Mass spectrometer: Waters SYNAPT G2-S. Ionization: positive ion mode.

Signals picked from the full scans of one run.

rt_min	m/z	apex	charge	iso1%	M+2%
0.57	144.992	3.6e3	-	-	-
0.63	469.876	4.4e3	-	-	-
0.71	175.119	4.2e3	-	-	-
0.78	170.092	6.2e3	-	-	-
0.78	298.094	4.1e3	-	-	-
0.78	110.071	2.9e3	-	-	-
0.78	351.068	1.8e3	-	-	-
0.86	217.068	4.4e3	-	-	-
0.86	156.077	2.6e3	-	-	-
0.86	129.102	2.4e3	-	-	-
0.92	114.055	6.2e3	-	-	-
0.92	102.055	5.1e3	-	-	-
0.92	242.114	4.6e3	-	-	-
0.92	128.107	4.5e3	-	-	-
0.92	216.123	3.4e3	-	-	-
0.92	248.112	2.5e3	-	-	-
1.01	244.118	6.2e3	-	-	-
1.01	124.039	6.1e3	-	-	-
1.01	277.090	5.7e3	-	-	-
1.01	184.108	4.8e3	-	-	-
1.01	261.144	4.6e3	-	-	-
1.01	289.150	4.5e3	-	-	-
1.01	243.097	4.4e3	-	-	-
1.01	227.102	4.4e3	-	-	-
1.01	272.112	3.7e3	-	-	-
1.01	245.113	2.8e3	-	-	-
1.01	341.046	2.4e3	-	-	-
1.01	213.086	2.3e3	-	-	-
1.01	258.095	2.3e3	-	-	-
1.07	259.075	5.6e3	-	-	-
1.07	227.138	4.8e3	-	-	-
1.07	176.128	4.7e3	-	-	-
1.07	141.102	4.6e3	-	-	-
1.07	243.043	3.9e3	-	-	-
1.07	186.112	3.2e3	-	-	-
1.07	241.129	2.9e3	-	-	-
1.07	304.147	1.6e3	-	-	-
1.13	196.059	6.1e3	-	-	-
1.13	359.036	5.8e3	-	-	-
1.13	255.096	5.0e3	-	-	-
